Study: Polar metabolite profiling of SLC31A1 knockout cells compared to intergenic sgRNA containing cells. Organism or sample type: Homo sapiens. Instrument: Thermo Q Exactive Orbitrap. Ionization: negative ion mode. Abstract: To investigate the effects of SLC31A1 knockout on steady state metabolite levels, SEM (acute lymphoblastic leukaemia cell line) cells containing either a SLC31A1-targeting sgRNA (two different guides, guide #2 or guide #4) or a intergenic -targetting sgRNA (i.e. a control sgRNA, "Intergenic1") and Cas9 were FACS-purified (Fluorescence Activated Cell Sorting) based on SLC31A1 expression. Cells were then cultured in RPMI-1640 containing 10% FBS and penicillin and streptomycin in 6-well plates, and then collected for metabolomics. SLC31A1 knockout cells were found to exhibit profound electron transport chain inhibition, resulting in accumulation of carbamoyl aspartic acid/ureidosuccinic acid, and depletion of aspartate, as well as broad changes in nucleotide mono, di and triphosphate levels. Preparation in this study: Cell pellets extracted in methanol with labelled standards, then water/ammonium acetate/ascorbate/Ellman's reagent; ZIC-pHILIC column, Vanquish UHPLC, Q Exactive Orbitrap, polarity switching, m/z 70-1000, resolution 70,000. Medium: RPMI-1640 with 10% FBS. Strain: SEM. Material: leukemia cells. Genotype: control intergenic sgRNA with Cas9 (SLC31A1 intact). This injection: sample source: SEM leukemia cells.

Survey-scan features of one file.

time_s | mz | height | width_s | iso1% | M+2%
479 | 462.070 | 3.1e5 | 18 | - | -
479 | 388.069 | 3.1e5 | 17 | - | -
479 | 102.020 | 2.8e5 | 21 | - | -
479 | 140.035 | 2.6e5 | 28 | - | -
479 | 417.067 | 2.6e5 | 10 | - | -
479 | 211.025 | 2.6e5 | 17 | - | -
479 | 108.004 | 2.4e5 | 26 | - | -
479 | 345.047 | 2.2e5 | 16 | - | -
479 | 315.072 | 2.0e5 | 9 | - | -
479 | 401.073 | 1.9e5 | 8 | - | -
479 | 427.940 | 1.8e5 | 7 | - | -
480 | 170.010 | 1.3e6 | 12 | - | -
480 | 184.025 | 7.9e5 | 32 | - | -
480 | 303.072 | 7.5e5 | 21 | - | -
480 | 173.046 | 6.9e5 | 15 | - | -
480 | 299.041 | 6.5e5 | 17 | - | -
480 | 347.062 | 6.5e5 | 23 | - | -
480 | 221.030 | 6.3e5 | 18 | - | -
480 | 288.072 | 6.2e5 | 21 | - | -
480 | 377.073 | 4.7e5 | 26 | - | -
480 | 689.027 | 4.6e5 | 15 | - | -
480 | 392.100 | 4.6e5 | 8 | - | -
480 | 363.057 | 4.2e5 | 23 | - | -
480 | 218.067 | 4.1e5 | 12 | - | -
480 | 185.987 | 3.7e5 | 14 | - | -
480 | 403.089 | 3.5e5 | 20 | - | -
480 | 250.002 | 3.4e5 | 14 | - | -
480 | 449.074 | 3.3e5 | 21 | - | -
480 | 389.063 | 2.9e5 | 9 | - | -
480 | 142.015 | 2.8e5 | 15 | - | -
480 | 371.062 | 2.6e5 | 10 | - | -
480 | 139.004 | 2.6e5 | 23 | - | -
480 | 433.099 | 2.4e5 | 13 | - | -
480 | 202.053 | 2.3e5 | 8 | - | -
480 | 405.060 | 2.3e5 | 10 | - | -
480 | 445.079 | 2.2e5 | 9 | - | -
480 | 397.099 | 2.1e5 | 14 | - | -
480 | 161.046 | 2.0e5 | 12 | - | -
480 | 272.077 | 1.9e5 | 10 | - | -
480 | 199.072 | 1.7e5 | 12 | - | -
481 | 381.079 | 2.1e6 | 18 | - | -
481 | 229.976 | 1.6e6 | 17 | - | -
481 | 389.074 | 1.3e6 | 18 | - | -
481 | 304.073 | 1.0e6 | 8 | - | -
481 | 317.052 | 7.5e5 | 21 | - | -
481 | 399.090 | 6.7e5 | 14 | - | -
481 | 126.020 | 6.6e5 | 23 | - | -
481 | 202.036 | 6.1e5 | 26 | - | -
481 | 245.971 | 4.8e5 | 15 | - | -
481 | 143.035 | 4.8e5 | 14 | - | -
481 | 329.052 | 4.8e5 | 18 | - | -
481 | 492.080 | 4.7e5 | 12 | - | -
481 | 155.035 | 4.7e5 | 22 | - | -
481 | 375.057 | 4.6e5 | 21 | - | -
481 | 203.020 | 4.0e5 | 14 | - | -
481 | 791.945 | 3.9e5 | 15 | - | -
481 | 159.030 | 3.6e5 | 23 | - | -
481 | 406.068 | 3.4e5 | 31 | - | -
481 | 347.079 | 2.7e5 | 20 | - | -
481 | 286.057 | 2.6e5 | 17 | - | -
481 | 227.067 | 2.6e5 | 6 | - | -
481 | 171.139 | 2.5e5 | 24 | - | -
481 | 318.083 | 2.3e5 | 28 | - | -
481 | 377.090 | 2.0e5 | 13 | - | -
481 | 373.078 | 2.0e5 | 15 | - | -
481 | 446.075 | 1.8e5 | 7 | - | -
483 | 396.971 | 9.5e5 | 24 | - | -
483 | 249.061 | 8.8e5 | 23 | - | -
483 | 625.951 | 6.5e5 | 15 | - | -
483 | 278.068 | 5.2e5 | 9 | - | -
483 | 365.073 | 5.0e5 | 28 | - | -
483 | 404.064 | 4.7e5 | 22 | - | -
483 | 243.051 | 4.5e5 | 21 | - | -
483 | 405.085 | 4.2e5 | 20 | - | -
483 | 118.014 | 4.1e5 | 20 | - | -
483 | 306.083 | 3.8e5 | 24 | - | -
483 | 127.040 | 3.1e5 | 22 | - | -
483 | 393.104 | 2.9e5 | 14 | - | -
483 | 315.036 | 2.9e5 | 10 | - | -
483 | 261.025 | 2.6e5 | 13 | - | -
483 | 358.082 | 2.5e5 | 10 | - | -
483 | 421.019 | 2.5e5 | 13 | - | -
483 | 798.968 | 2.5e5 | 7 | - | -
483 | 331.059 | 2.4e5 | 16 | - | -
483 | 181.014 | 2.4e5 | 17 | - | -
483 | 422.074 | 2.3e5 | 14 | - | -
483 | 313.057 | 2.3e5 | 23 | - | -
483 | 125.002 | 2.2e5 | 25 | - | -
483 | 459.905 | 2.1e5 | 8 | - | -
483 | 339.036 | 1.8e5 | 8 | - | -
483 | 169.014 | 1.8e5 | 8 | - | -
484 | 309.083 | 2.2e6 | 14 | 14 | -
484 | 275.041 | 1.3e6 | 18 | - | -
484 | 359.079 | 1.1e6 | 9 | - | -
484 | 110.025 | 1.0e6 | 28 | - | -
484 | 277.056 | 9.3e5 | 24 | - | -
484 | 197.009 | 8.7e5 | 16 | - | -
484 | 245.030 | 6.8e5 | 25 | - | -
484 | 100.040 | 6.0e5 | 29 | - | -
484 | 423.095 | 5.6e5 | 14 | - | -
